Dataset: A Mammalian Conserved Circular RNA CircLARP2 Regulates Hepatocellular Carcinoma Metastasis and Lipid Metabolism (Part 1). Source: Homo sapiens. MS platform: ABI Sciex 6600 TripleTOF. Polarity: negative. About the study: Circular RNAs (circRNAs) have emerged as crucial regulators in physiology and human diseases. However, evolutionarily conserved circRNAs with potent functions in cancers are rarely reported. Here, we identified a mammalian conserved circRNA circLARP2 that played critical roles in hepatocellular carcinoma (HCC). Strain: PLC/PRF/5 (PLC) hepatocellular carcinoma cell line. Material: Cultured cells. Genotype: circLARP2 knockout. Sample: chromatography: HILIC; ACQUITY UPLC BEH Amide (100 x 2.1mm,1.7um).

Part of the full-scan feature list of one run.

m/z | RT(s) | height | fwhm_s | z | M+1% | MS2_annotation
720.500 | 554 | 1.8e6 | 6 | 1 | 48 |
835.537 | 555 | 8.0e7 | 5 | 1 | 41 | PI 34:1, C43H81O13P [M-H]-
834.532 | 555 | 5.1e7 | 6 | - | - |
873.553 | 555 | 1.4e7 | 5 | 1 | 49 | PI 37:3, C46H83O13P [M-H]-
860.613 | 555 | 1.0e7 | 6 | 1 | 45 |
1456.058 | 555 | 2.3e6 | 4 | 1 | 74 |
818.520 | 556 | 1.9e6 | 7 | 1 | 56 |
1482.078 | 558 | 1.7e6 | 6 | 1 | 112 |
1479.116 | 558 | 1.6e6 | 9 | 1 | 96 |
814.564 | 558 | 1.9e6 | 10 | - | - | PC 35:3, C43H80NO8P [M+HCOO]-
1567.083 | 558 | 1.5e6 | 6 | 1 | 61 |
861.553 | 560 | 3.2e7 | 13 | 1 | 53 | PI 36:2, C45H83O13P [M-H]-
810.568 | 560 | 4.8e6 | 7 | 1 | 52 |
844.535 | 560 | 2.6e6 | 13 | 1 | 53 |
1593.100 | 560 | 1.7e6 | 8 | 1 | 97 |
1508.095 | 561 | 1.7e7 | 8 | 1 | 97 |
773.584 | 561 | 8.1e6 | 8 | 1 | 42 |
716.526 | 562 | 4.0e7 | 8 | 1 | 46 |
1617.100 | 562 | 6.3e6 | 7 | 1 | 98 |
776.547 | 563 | 4.4e8 | 8 | 1 | 47 |
885.553 | 563 | 1.4e8 | 7 | 1 | 53 |
732.499 | 563 | 1.7e6 | 7 | 1 | 45 |
776.966 | 563 | 1.3e6 | 7 | - | - |
911.569 | 565 | 4.6e6 | 7 | 1 | 56 | PI 40:5, C49H85O13P [M-H]-
1558.110 | 565 | 2.1e6 | 6 | 1 | 82 |
766.544 | 566 | 3.1e6 | 7 | 1 | 41 |
554.481 | 566 | 2.5e6 | 6 | 1 | 37 | C33H64NO5-
899.569 | 566 | 1.4e6 | 8 | 1 | 57 | PI 39:4, C48H85O13P [M-H]-
837.587 | 566 | 1.4e6 | 6 | 1 | 30 |
826.563 | 567 | 4.4e7 | 6 | 1 | 52 |
762.511 | 567 | 2.9e7 | 6 | 1 | 49 |
1534.111 | 568 | 7.3e6 | 10 | 1 | 87 |
1584.127 | 568 | 2.3e6 | 7 | 1 | 88 |
760.516 | 569 | 2.3e7 | 11 | 1 | 45 | PS 34:1, C40H76NO10P [M-H]-
742.542 | 569 | 1.8e7 | 17 | 1 | 46 |
1560.126 | 569 | 4.8e6 | 8 | 1 | 91 |
1520.077 | 569 | 1.7e6 | 10 | 1 | 83 |
802.563 | 570 | 2.2e8 | 17 | 1 | 47 | PC 34:2, C42H80NO8P [M+HCOO]-
852.579 | 571 | 3.0e7 | 9 | 1 | 52 | PC 38:5, C46H82NO8P [M+HCOO]-
792.560 | 571 | 2.3e6 | 8 | 1 | 41 | C45H79NO8P-
1546.092 | 571 | 1.3e6 | 9 | 1 | 107 |
788.526 | 573 | 4.0e7 | 8 | 1 | 50 |
720.500 | 573 | 2.6e7 | 8 | 1 | 45 | C41H71NO7P-
747.521 | 573 | 1.2e7 | 9 | 1 | 44 | PG 34:1, C40H77O10P [M-H]-
786.532 | 574 | 9.2e6 | 20 | 1 | 48 | PS 36:2, C42H78NO10P [M-H]-
878.595 | 574 | 5.9e6 | 8 | 1 | 54 | PC 40:6, C48H84NO8P [M+HCOO]-
810.532 | 574 | 3.6e6 | 10 | 1 | 46 |
662.479 | 574 | 1.6e6 | 6 | 1 | 46 | PE 30:0, C35H70NO8P [M-H]-
1566.116 | 574 | 1.4e6 | 5 | 1 | 96 |
834.569 | 576 | 4.7e7 | 7 | 1 | 51 |
764.548 | 576 | 1.5e7 | 8 | 1 | 44 | PC 31:0, C39H78NO8P [M+HCOO]-
580.497 | 576 | 4.1e6 | 6 | 1 | 38 | C35H66NO5-
774.545 | 576 | 3.9e6 | 7 | 1 | 48 | C45H77NO7P-
1592.132 | 576 | 1.6e6 | 7 | 1 | 94 |
704.526 | 576 | 1.6e6 | 7 | 1 | 37 | C38H75NO8P-
746.516 | 577 | 6.6e6 | 8 | - | - |
836.544 | 577 | 5.8e6 | 10 | 1 | 60 |
773.537 | 577 | 1.5e6 | 11 | - | - |
749.584 | 579 | 5.2e7 | 8 | 1 | 46 |
689.563 | 579 | 9.1e6 | 8 | 1 | 44 | C38H78N2O6P-
1507.150 | 579 | 1.9e6 | 7 | 1 | 94 |
744.567 | 580 | 3.3e7 | 6 | 1 | 48 |
698.560 | 580 | 8.9e6 | 7 | 1 | 51 |
873.553 | 580 | 8.0e6 | 7 | 1 | 49 | PI 37:3, C46H83O13P [M-H]-
870.551 | 580 | 1.6e6 | 18 | 1 | 57 |
860.584 | 581 | 2.0e7 | 8 | 1 | 46 |
908.635 | 581 | 2.0e6 | 7 | 1 | 50 | C47H90NO15-
1586.142 | 583 | 1.6e6 | 7 | 1 | 92 |
864.578 | 583 | 1.4e6 | 7 | 1 | 52 |
828.579 | 584 | 7.9e7 | 9 | 1 | 52 |
688.495 | 584 | 4.7e7 | 8 | 1 | 42 |
768.558 | 584 | 6.0e6 | 9 | 1 | 46 | C43H80NO8P [M-H]-
814.565 | 584 | 2.2e6 | 8 | 1 | 48 | PC 35:3, C43H80NO8P [M+HCOO]-
899.568 | 584 | 1.5e6 | 10 | 1 | 50 | PI 39:4, C48H85O13P [M-H]-
708.500 | 584 | 1.3e6 | 7 | 1 | 44 | C40H72NO7P [M-H]-
861.552 | 585 | 1.8e7 | 8 | 1 | 48 | PI 36:2, C45H83O13P [M-H]-
738.511 | 587 | 6.8e7 | 7 | 1 | 46 |
674.516 | 587 | 4.0e6 | 8 | 1 | 40 | C37H73NO7P-
734.537 | 588 | 3.2e7 | 8 | 1 | 43 | C39H77NO9P-
836.584 | 589 | 4.2e7 | 8 | 1 | 50 |
761.585 | 589 | 8.0e6 | 7 | 1 | 47 | SM 35:1;O2, C40H81N2O6P [M+HCOO]-
714.511 | 590 | 5.6e7 | 9 | 1 | 45 |
911.569 | 590 | 3.4e6 | 7 | 1 | 49 | PI 40:5, C49H85O13P [M-H]-
704.526 | 590 | 2.1e6 | 8 | 1 | 50 | C38H75NO8P-
840.579 | 590 | 2.0e6 | 10 | 1 | 45 | PC 37:4, C45H82NO8P [M+HCOO]-
701.563 | 590 | 1.5e6 | 7 | 1 | 43 |
887.569 | 591 | 2.2e7 | 12 | 1 | 53 | PI 38:3, C47H85O13P [M-H]-
878.595 | 592 | 4.8e6 | 11 | 1 | 57 | PC 40:6, C48H84NO8P [M+HCOO]-
764.525 | 593 | 7.7e7 | 8 | 1 | 48 |
862.600 | 593 | 2.4e7 | 7 | 1 | 50 | C48H84NO7P [M+HCOO]-
1175.780 | 593 | 3.2e6 | 6 | 1 | 76 |
832.513 | 593 | 1.4e6 | 7 | 1 | 42 |
852.579 | 594 | 6.1e6 | 10 | - | - | PC 38:5, C46H82NO8P [M+HCOO]-
875.569 | 594 | 1.4e6 | 9 | 1 | 61 | PI 37:2, C46H85O13P [M-H]-
904.612 | 595 | 1.7e6 | 10 | 1 | 68 | PC 42:7, C50H86NO8P [M+HCOO]-
760.553 | 596 | 3.4e7 | 10 | 1 | 46 |
700.531 | 596 | 3.7e6 | 9 | 1 | 45 | C39H75NO7P-
750.549 | 596 | 2.1e6 | 7 | 1 | 48 |
810.568 | 597 | 3.0e7 | 7 | 1 | 54 | C44H80NO7P [M+HCOO]-
899.568 | 597 | 1.9e6 | 7 | 1 | 55 | PI 39:4, C48H85O13P [M-H]-
790.564 | 598 | 1.1e8 | 9 | 1 | 47 |
736.553 | 598 | 2.2e7 | 8 | 1 | 46 | C39H79NO9P-
676.531 | 598 | 2.3e6 | 9 | 1 | 47 | C37H75NO7P-
730.542 | 598 | 1.0e7 | 9 | 1 | 45 |
1492.079 | 598 | 5.6e6 | 7 | 1 | 86 |
1512.085 | 598 | 1.4e6 | 7 | 1 | 80 |
1530.094 | 598 | 1.4e6 | 8 | 1 | 98 |
1462.067 | 598 | 1.3e6 | 8 | 1 | 82 |
746.516 | 599 | 3.0e8 | 6 | 1 | 48 |
848.583 | 599 | 1.4e6 | 8 | 1 | 59 |
1494.031 | 600 | 6.4e6 | 6 | 1 | 90 |
814.504 | 600 | 2.6e6 | 8 | 1 | 52 |
1518.097 | 601 | 2.0e6 | 7 | 1 | 97 |
1520.051 | 602 | 1.6e6 | 5 | 1 | 112 |
568.497 | 603 | 4.5e6 | 6 | 1 | 40 | C34H66NO5-
776.527 | 603 | 3.0e6 | 6 | 1 | 44 |
772.531 | 604 | 8.9e7 | 8 | 1 | 49 | C45H75NO7P-
812.547 | 604 | 4.1e6 | 11 | 1 | 52 |
696.499 | 604 | 1.9e6 | 7 | 1 | 49 |
816.579 | 605 | 6.0e7 | 9 | 1 | 50 | PC 35:2, C43H82NO8P [M+HCOO]-
740.527 | 605 | 2.6e7 | 8 | 1 | 48 |
756.557 | 605 | 4.5e6 | 9 | 1 | 48 | C42H79NO8P-
762.568 | 607 | 8.2e7 | 12 | 1 | 46 |
702.547 | 607 | 8.4e6 | 12 | 1 | 42 | C39H77NO7P-
856.602 | 607 | 1.8e6 | 13 | - | - |
746.581 | 607 | 1.8e6 | 5 | - | - |
812.584 | 609 | 3.9e7 | 8 | 1 | 51 | C44H82NO7P [M+HCOO]-
752.563 | 609 | 3.0e6 | 8 | 1 | 45 |
786.568 | 610 | 1.4e7 | 9 | 1 | 48 | C42H80NO7P [M+HCOO]-
901.585 | 610 | 2.1e6 | 9 | 1 | 58 | PI 39:3, C48H87O13P [M-H]-
764.526 | 611 | 2.1e7 | 9 | 1 | 48 | PE 38:5, C43H76NO8P [M-H]-
752.527 | 611 | 2.0e6 | 9 | 1 | 42 | C42H76NO8P [M-H]-
913.585 | 612 | 4.9e6 | 9 | 1 | 59 | PI 40:4, C49H87O13P [M-H]-
848.584 | 612 | 1.9e6 | 9 | 1 | 61 |
838.600 | 613 | 3.2e7 | 9 | 1 | 53 | C46H84NO7P [M+HCOO]-
646.484 | 613 | 1.7e6 | 8 | 1 | 40 |
887.569 | 614 | 1.1e8 | 6 | 1 | 52 | PI 38:3, C47H85O13P [M-H]-
955.557 | 614 | 1.8e6 | 6 | 1 | 56 | C48H85NaO15P-
864.615 | 615 | 5.6e6 | 8 | 1 | 52 | C48H86NO7P [M+HCOO]-
842.595 | 617 | 4.2e6 | 18 | 1 | 50 |
878.595 | 618 | 1.9e7 | 7 | 1 | 57 | C49H85NO10P-
828.579 | 619 | 1.9e7 | 8 | 1 | 51 |
875.569 | 619 | 1.1e7 | 7 | 1 | 50 | PI 37:2, C46H85O13P [M-H]-
904.611 | 619 | 4.2e6 | 7 | 1 | 54 |
768.556 | 619 | 1.7e6 | 8 | 1 | 42 | C43H79NO8P-
672.500 | 620 | 3.0e7 | 9 | 1 | 42 |
702.511 | 620 | 1.0e7 | 8 | 1 | 43 |
862.600 | 620 | 2.7e6 | 10 | 1 | 47 | C48H84NO7P [M+HCOO]-
790.503 | 620 | 2.6e6 | 7 | 1 | 43 | C42H74NNaO9P-
824.584 | 620 | 1.7e6 | 9 | 1 | 42 | C45H82NO7P [M+HCOO]-
722.516 | 621 | 1.8e8 | 8 | 1 | 46 | C41H73NO7P-
750.568 | 621 | 3.6e6 | 8 | 1 | 49 |
1446.037 | 621 | 3.4e6 | 6 | 1 | 87 | C82H147N2O14P2-
790.544 | 621 | 2.1e6 | 8 | 1 | 55 | C45H78NO8P [M-H]-
788.584 | 622 | 2.1e7 | 19 | 1 | 48 | C42H82NO7P [M+HCOO]-
728.562 | 622 | 1.9e6 | 18 | 1 | 47 | C41H80NO7P [M-H]-
854.595 | 622 | 1.0e7 | 12 | 1 | 56 | PC 38:4, C46H84NO8P [M+HCOO]-
836.584 | 622 | 4.1e6 | 9 | 1 | 59 | C47H83NO9P-
1472.052 | 622 | 2.2e6 | 6 | 1 | 101 |
748.531 | 623 | 1.1e8 | 7 | 1 | 49 | C43H75NO7P-
760.529 | 623 | 9.4e6 | 8 | 1 | 49 | C44H76NO7P [M-H]-
752.526 | 623 | 6.5e6 | 7 | 1 | 47 |
880.608 | 623 | 6.4e6 | 13 | 1 | 53 | PC 40:5, C48H86NO8P [M+HCOO]-
766.542 | 623 | 5.6e6 | 11 | 1 | 50 |
1456.078 | 623 | 1.8e6 | 6 | 1 | 84 |
850.599 | 623 | 1.8e6 | 8 | 1 | 67 |
698.516 | 624 | 1.2e7 | 8 | 1 | 41 | C39H73NO7P-
814.599 | 624 | 5.8e6 | 9 | 1 | 46 |
1482.094 | 624 | 3.0e6 | 7 | 1 | 85 |
778.563 | 625 | 1.3e8 | 7 | 1 | 47 |
863.568 | 625 | 1.6e7 | 7 | 1 | 53 | PI 36:1, C45H85O13P [M-H]-
718.542 | 625 | 1.1e7 | 7 | 1 | 46 | C39H77NO8P-
728.527 | 625 | 1.1e7 | 9 | 1 | 44 | PE 35:2, C40H76NO8P [M-H]-
1512.126 | 625 | 1.9e6 | 5 | 1 | 80 |
775.600 | 626 | 4.2e7 | 7 | 1 | 46 | SM 36:1;O2, C41H83N2O6P [M+HCOO]-
774.543 | 626 | 7.5e6 | 7 | 1 | 43 |
715.578 | 626 | 7.2e6 | 7 | 1 | 42 | C40H81N2O6P [M-H]-
1508.112 | 627 | 2.5e6 | 7 | 1 | 88 |
1538.140 | 628 | 5.8e6 | 7 | 1 | 99 |
901.584 | 628 | 3.9e6 | 7 | 1 | 50 | PI 39:3, C48H87O13P [M-H]-
1535.181 | 628 | 2.4e6 | 5 | 1 | 93 |
906.627 | 628 | 2.4e6 | 8 | 1 | 58 | PC 42:6, C50H88NO8P [M+HCOO]-
934.652 | 628 | 2.2e6 | 7 | 1 | 55 |
872.568 | 631 | 2.9e6 | 12 | 1 | 51 |
804.579 | 632 | 1.0e9 | 9 | 1 | 49 |
744.558 | 632 | 8.2e7 | 9 | 1 | 48 |
1564.158 | 632 | 7.5e7 | 6 | 1 | 102 |
804.165 | 632 | 4.1e6 | 10 | 1 | 49 |
805.015 | 632 | 3.2e6 | 11 | 1 | 55 |
750.572 | 633 | 2.0e6 | 7 | 1 | 43 |
745.506 | 633 | 1.4e6 | 9 | - | - |
804.969 | 634 | 1.6e6 | 8 | - | - |
1590.174 | 635 | 3.0e7 | 8 | 1 | 93 |
760.532 | 636 | 6.9e6 | 7 | 1 | 41 | C44H76NO7P [M-H]-
1548.133 | 636 | 1.5e6 | 7 | 1 | 99 |
854.594 | 637 | 8.6e6 | 8 | 1 | 53 | PC 38:4, C46H84NO8P [M+HCOO]-
1550.122 | 637 | 3.3e6 | 5 | 1 | 73 |
776.552 | 638 | 2.5e6 | 18 | 1 | 27 |
830.595 | 639 | 5.1e8 | 10 | 1 | 50 | PC 36:2, C44H84NO8P [M+HCOO]-
790.542 | 639 | 6.4e7 | 7 | 1 | 51 | C45H78NO8P [M-H]-
770.573 | 639 | 3.7e7 | 10 | 1 | 47 |
788.548 | 639 | 2.9e7 | 11 | 1 | 45 |
1616.189 | 639 | 1.6e7 | 7 | 1 | 100 |
1576.139 | 639 | 4.4e6 | 7 | 1 | 93 |
1574.146 | 639 | 1.7e6 | 8 | 1 | 102 |
814.599 | 640 | 5.4e6 | 15 | 1 | 47 |
880.611 | 640 | 5.2e6 | 8 | 1 | 54 |
830.161 | 640 | 2.1e6 | 10 | 1 | 51 |
816.560 | 640 | 2.9e6 | 7 | 1 | 47 | PE 42:7, C47H80NO8P [M-H]-
710.515 | 640 | 2.1e6 | 7 | 1 | 60 |
740.526 | 641 | 7.0e6 | 7 | 1 | 49 | PE 36:3, C41H76NO8P [M-H]-
838.624 | 641 | 4.4e6 | 7 | 1 | 55 |
915.601 | 641 | 2.7e6 | 9 | 1 | 51 | PI 40:3, C49H89O13P [M-H]-
1368.109 | 641 | 1.6e6 | 6 | 1 | 85 |
582.512 | 642 | 6.3e7 | 6 | 1 | 40 | C35H68NO5-
536.507 | 642 | 1.1e7 | 6 | 1 | 35 |
776.585 | 642 | 9.4e6 | 9 | 1 | 52 |
898.583 | 642 | 2.9e6 | 11 | 1 | 56 |
863.566 | 643 | 1.9e6 | 6 | 1 | 62 | C45H84O13P-
774.547 | 644 | 1.4e7 | 8 | 1 | 69 | C45H78NO7P [M-H]-
736.532 | 644 | 6.5e6 | 6 | 1 | 48 |
766.542 | 645 | 1.2e7 | 8 | 1 | 47 |
802.603 | 645 | 2.7e6 | 9 | 1 | 63 |
862.600 | 647 | 1.5e7 | 7 | 1 | 56 | C48H84NO7P [M+HCOO]-
762.543 | 647 | 2.5e6 | 7 | 1 | 58 |
748.531 | 648 | 3.4e7 | 8 | 1 | 52 | C43H76NO7P [M-H]-
792.580 | 648 | 2.4e7 | 10 | 1 | 47 | PC 33:0, C41H82NO8P [M+HCOO]-
690.510 | 648 | 5.3e6 | 7 | 1 | 43 | PE 32:0, C37H74NO8P [M-H]-
800.560 | 648 | 2.4e6 | 8 | 1 | 53 |
732.558 | 648 | 2.1e6 | 9 | 1 | 43 |
812.584 | 649 | 8.8e6 | 8 | 1 | 43 | C44H82NO7P [M+HCOO]-
889.584 | 650 | 3.9e7 | 8 | 1 | 54 |
856.610 | 650 | 2.2e7 | 11 | 1 | 52 | PC 38:3, C46H86NO8P [M+HCOO]-
724.531 | 651 | 1.3e7 | 8 | 1 | 48 |
608.528 | 651 | 2.2e6 | 7 | 1 | 37 | C37H70NO5-
814.563 | 651 | 2.0e6 | 14 | 1 | 50 | C44H81NO10P-
754.542 | 651 | 1.7e6 | 11 | 1 | 44 | C42H77NO8P-
796.589 | 651 | 1.4e6 | 10 | 1 | 59 | C45H84NO8P [M-H]-
838.599 | 652 | 3.5e6 | 12 | 1 | 60 | C46H84NO7P [M+HCOO]-
772.598 | 654 | 3.8e6 | 6 | 1 | 60 | C43H82NO10-
784.514 | 654 | 3.2e6 | 7 | 1 | 53 | C40H76NNaO10P-
1502.122 | 654 | 2.4e6 | 8 | 1 | 99 |
777.619 | 654 | 2.2e6 | 7 | 1 | 55 | SM 36:0;O2, C41H85N2O6P [M+HCOO]-
1490.123 | 654 | 1.7e6 | 5 | 1 | 85 |
1476.106 | 654 | 1.4e6 | 6 | 1 | 78 |
716.526 | 654 | 2.4e8 | 8 | 1 | 45 |
686.516 | 654 | 6.8e6 | 8 | 1 | 42 | C38H74NO7P [M-H]-
1434.059 | 654 | 5.0e6 | 6 | 1 | 95 | C78H151N2O16P2-
736.532 | 656 | 5.0e6 | 8 | 1 | 54 |
1460.077 | 656 | 3.5e6 | 7 | 1 | 88 |
1484.075 | 657 | 3.9e6 | 5 | 1 | 93 |
1528.137 | 657 | 1.3e6 | 13 | - | - |
766.542 | 658 | 2.0e8 | 8 | 1 | 48 |
864.615 | 658 | 9.6e6 | 9 | 1 | 52 | C49H87NO9P-
1510.090 | 658 | 6.0e6 | 7 | 1 | 96 |
1534.088 | 658 | 2.6e6 | 6 | 1 | 102 |
834.529 | 658 | 1.8e6 | 9 | 1 | 67 |
792.555 | 659 | 2.1e7 | 7 | 1 | 50 | PE 40:5, C45H80NO8P [M-H]-
915.601 | 659 | 3.8e6 | 7 | 1 | 54 | PI 40:3, C49H89O13P [M-H]-
890.632 | 659 | 1.4e6 | 8 | 1 | 55 | C51H89NO9P-
742.542 | 660 | 2.2e8 | 9 | 1 | 46 |
810.529 | 660 | 2.3e6 | 9 | 1 | 46 |
762.569 | 661 | 6.2e7 | 7 | 1 | 45 |
1464.899 | 661 | 1.5e7 | 6 | 1 | 80 |
702.547 | 661 | 6.4e6 | 7 | 1 | 43 | C39H77NO7P-
712.531 | 661 | 2.7e6 | 10 | 1 | 45 |
1462.115 | 661 | 1.5e6 | 5 | - | - |
840.615 | 665 | 5.2e6 | 10 | 1 | 51 |
1438.884 | 665 | 4.8e6 | 7 | 1 | 83 |
1532.169 | 665 | 2.8e6 | 6 | 1 | 98 |
856.572 | 665 | 1.4e6 | 6 | 1 | 47 |
788.584 | 666 | 1.6e8 | 8 | 1 | 48 |
728.563 | 666 | 1.5e7 | 8 | 1 | 44 | C41H79NO7P-
1562.181 | 666 | 1.5e6 | 7 | 1 | 119 |
838.600 | 667 | 9.7e6 | 8 | 1 | 54 |
866.631 | 667 | 5.8e6 | 7 | 1 | 52 |
758.573 | 667 | 4.0e6 | 8 | 1 | 49 | C42H81NO8P-
1261.819 | 667 | 2.4e6 | 6 | 1 | 80 |
581.528 | 667 | 1.9e6 | 6 | 1 | 36 |
818.595 | 668 | 5.2e7 | 8 | 1 | 51 |
903.600 | 668 | 2.1e6 | 7 | 1 | 58 | PI 39:2, C48H89O13P [M-H]-
1508.166 | 668 | 1.4e6 | 8 | 1 | 84 |
1518.133 | 668 | 1.3e6 | 7 | 1 | 102 |
814.600 | 669 | 3.5e7 | 11 | 1 | 53 | C44H84NO7P [M+HCOO]-
584.528 | 669 | 7.9e6 | 7 | 1 | 39 |
754.579 | 669 | 2.7e6 | 10 | 1 | 54 |
784.590 | 669 | 1.9e6 | 9 | 1 | 44 | C44H84NO8P [M-H]-
538.523 | 669 | 1.4e6 | 7 | 1 | 38 |
774.547 | 670 | 1.0e8 | 7 | 1 | 50 | C45H77NO7P-
764.584 | 670 | 6.6e7 | 8 | 1 | 49 |
844.610 | 670 | 3.0e7 | 9 | 1 | 50 | PC 37:2, C45H86NO8P [M+HCOO]-
704.562 | 670 | 6.7e6 | 8 | 1 | 41 |
1494.133 | 670 | 1.6e6 | 7 | 1 | 84 |
800.562 | 670 | 2.2e6 | 8 | 1 | 47 | C47H80NO7P [M-H]-
1564.194 | 670 | 1.6e6 | 10 | 1 | 76 |
750.547 | 671 | 1.3e7 | 22 | 1 | 50 | C43H78NO7P [M-H]-
1520.147 | 671 | 2.9e6 | 8 | 1 | 89 |
1510.185 | 672 | 1.9e6 | 9 | 1 | 114 |
724.532 | 673 | 2.9e7 | 8 | 1 | 45 |
882.627 | 673 | 2.3e6 | 16 | - | - | PC 40:4, C48H88NO8P [M+HCOO]-
1470.133 | 674 | 1.4e6 | 7 | 1 | 93 |
790.600 | 675 | 2.5e8 | 11 | 1 | 48 |
730.578 | 675 | 2.3e7 | 10 | 1 | 46 | C41H81NO7P-
1536.200 | 675 | 7.9e6 | 9 | 1 | 89 |
754.542 | 675 | 3.3e6 | 7 | 1 | 44 | PE 37:3, C42H78NO8P [M-H]-
858.585 | 677 | 3.3e6 | 12 | 1 | 48 |
776.561 | 678 | 1.7e7 | 9 | 1 | 51 | C45H80NO7P [M-H]-
1562.216 | 678 | 2.8e6 | 8 | 1 | 84 |
816.615 | 679 | 5.2e7 | 10 | 1 | 51 | C44H86NO7P [M+HCOO]-
756.594 | 679 | 3.9e6 | 10 | 1 | 53 | C43H84NO7P [M-H]-
596.528 | 679 | 2.3e6 | 7 | 1 | 35 |
780.559 | 679 | 2.2e6 | 9 | 1 | 47 |
840.615 | 680 | 1.1e7 | 8 | 1 | 54 | C46H86NO7P [M+HCOO]-
712.531 | 680 | 2.2e6 | 8 | 1 | 44 |
866.631 | 681 | 4.4e6 | 8 | 1 | 60 |
802.575 | 681 | 3.0e6 | 7 | 1 | 55 | C47H82NO7P [M-H]-
584.528 | 682 | 1.4e6 | 6 | 1 | 33 |
792.558 | 683 | 8.8e6 | 7 | 1 | 52 |
674.516 | 684 | 1.2e7 | 6 | 1 | 41 | C37H73NO7P-
870.627 | 684 | 2.6e6 | 9 | 1 | 58 | PC 39:3, C47H88NO8P [M+HCOO]-
768.558 | 685 | 1.6e7 | 14 | 1 | 49 | PE 38:3, C43H80NO8P [M-H]-
856.610 | 687 | 7.0e6 | 8 | 1 | 53 | PC 38:3, C46H86NO8P [M+HCOO]-
768.519 | 687 | 4.9e6 | 11 | 1 | 43 |
803.605 | 687 | 1.6e6 | 10 | - | - |
700.531 | 689 | 2.6e8 | 9 | 1 | 43 | C39H75NO7P-
730.542 | 689 | 2.1e7 | 8 | 1 | 45 | PE 35:1, C40H78NO8P [M-H]-
1402.069 | 689 | 7.0e6 | 8 | 1 | 89 | C78H151N2O14P2-
756.558 | 690 | 7.9e6 | 9 | 1 | 50 |
1452.084 | 690 | 3.6e6 | 6 | 1 | 77 |
750.547 | 691 | 7.3e7 | 8 | 1 | 49 | C43H77NO7P-
1428.085 | 691 | 2.8e6 | 6 | 1 | 98 |
780.558 | 691 | 2.0e6 | 7 | 1 | 60 |
818.535 | 691 | 1.4e6 | 8 | 1 | 42 |
908.642 | 691 | 1.4e6 | 8 | 1 | 62 | PC 42:5, C50H90NO8P [M+HCOO]-
776.562 | 692 | 2.4e7 | 7 | 1 | 49 | C45H79NO7P-
778.600 | 692 | 6.4e6 | 11 | 1 | 50 |
1478.099 | 692 | 1.8e6 | 7 | 1 | 95 |
805.620 | 692 | 1.3e6 | 9 | - | - |
726.547 | 693 | 7.9e7 | 10 | 1 | 47 | C41H77NO7P-
738.548 | 693 | 1.9e6 | 18 | - | - | C42H78NO7P [M-H]-
794.534 | 693 | 1.5e6 | 10 | 1 | 62 | C42H78NNaO9P-
676.531 | 694 | 1.5e6 | 8 | 1 | 46 | C37H75NO7P-
1452.899 | 695 | 2.0e6 | 6 | 1 | 74 |
1488.142 | 695 | 1.8e6 | 7 | 1 | 82 |
806.595 | 696 | 2.5e7 | 8 | 1 | 47 |
746.573 | 696 | 2.2e6 | 8 | 1 | 41 |
988.698 | 696 | 1.6e6 | 6 | 1 | 59 | C53H98NO15-
1514.156 | 696 | 1.4e6 | 10 | 1 | 103 |
829.648 | 697 | 1.9e7 | 8 | 1 | 54 | SM 40:2;O2, C45H89N2O6P [M+HCOO]-
769.625 | 697 | 2.3e6 | 7 | 1 | 44 |
917.616 | 698 | 3.9e6 | 8 | 1 | 50 | PI 40:2, C49H91O13P [M-H]-
962.681 | 698 | 1.6e6 | 7 | 1 | 69 |
803.634 | 699 | 1.4e7 | 8 | 1 | 43 | SM 38:1;O2, C43H87N2O6P [M+HCOO]-
802.601 | 699 | 5.3e6 | 9 | - | - |
743.610 | 699 | 1.9e6 | 7 | 1 | 38 |
832.611 | 701 | 3.2e8 | 10 | 1 | 52 |
772.589 | 701 | 2.5e7 | 10 | 1 | 45 | C43H84NO8P [M-H]-
1620.221 | 701 | 9.7e6 | 8 | 1 | 103 |
798.605 | 701 | 6.5e6 | 10 | 1 | 47 |
900.598 | 701 | 3.8e6 | 16 | 1 | 60 |
833.052 | 701 | 1.3e6 | 11 | 1 | 51 |
858.626 | 702 | 1.0e8 | 10 | 1 | 53 | PC 38:2, C46H88NO8P [M+HCOO]-
1646.237 | 702 | 5.4e6 | 8 | 1 | 102 |
855.663 | 705 | 3.1e7 | 9 | 1 | 58 | C47H91N2O6P [M+HCOO]-
794.574 | 705 | 4.1e6 | 9 | 1 | 50 | PE 40:4, C45H82NO8P [M-H]-
795.641 | 705 | 3.3e6 | 8 | 1 | 49 |
1643.275 | 705 | 1.6e6 | 8 | 1 | 106 |
779.606 | 705 | 1.5e6 | 8 | - | - |
866.630 | 706 | 1.3e6 | 12 | 1 | 56 |
768.558 | 708 | 4.5e7 | 7 | 1 | 49 |
738.547 | 708 | 2.7e6 | 7 | 1 | 40 |
836.545 | 708 | 1.6e6 | 7 | 1 | 53 | C44H80NNaO10P-
829.648 | 709 | 1.5e7 | 8 | 1 | 49 | SM 40:2;O2, C45H89N2O6P [M+HCOO]-
769.624 | 709 | 1.6e6 | 8 | 1 | 49 |
842.631 | 710 | 3.4e6 | 13 | 1 | 52 |
816.579 | 710 | 1.4e6 | 23 | - | - | PS 38:1, C44H84NO10P [M-H]-
804.616 | 712 | 6.9e6 | 11 | 1 | 53 | C43H86NO7P [M+HCOO]-
802.578 | 712 | 6.7e6 | 8 | 1 | 53 |
764.560 | 712 | 1.4e6 | 9 | 1 | 46 |
926.615 | 713 | 1.9e6 | 19 | 1 | 55 |
756.558 | 714 | 4.7e6 | 7 | 1 | 51 |
842.594 | 714 | 1.5e6 | 16 | 1 | 63 | C46H85NO10P-
610.544 | 715 | 2.2e7 | 7 | 1 | 41 | C37H72NO5-
564.538 | 715 | 3.3e6 | 7 | 1 | 41 |
890.632 | 715 | 2.6e6 | 7 | 1 | 70 |
776.563 | 716 | 1.0e7 | 6 | 1 | 50 | C45H79NO7P-
718.542 | 716 | 5.6e6 | 7 | 1 | 43 |
820.612 | 716 | 3.2e6 | 8 | 1 | 47 | PC 35:0, C43H86NO8P [M+HCOO]-
600.515 | 716 | 1.4e6 | 7 | 1 | 39 |
884.642 | 717 | 1.1e7 | 9 | 1 | 56 |
840.615 | 718 | 2.9e6 | 8 | 1 | 55 |
752.563 | 721 | 9.7e6 | 14 | 1 | 47 | C43H80NO7P [M-H]-
812.546 | 721 | 7.0e6 | 11 | 1 | 48 |
744.558 | 722 | 2.4e8 | 8 | 1 | 47 |
770.573 | 722 | 2.8e7 | 9 | 1 | 47 |
1490.122 | 722 | 6.9e6 | 7 | 1 | 92 |
830.633 | 722 | 1.9e6 | 9 | 1 | 26 |
1516.138 | 722 | 1.7e6 | 8 | 1 | 82 |
826.646 | 722 | 1.6e6 | 8 | 1 | 62 | C47H88NO10-
782.573 | 723 | 2.2e6 | 8 | 1 | 51 |
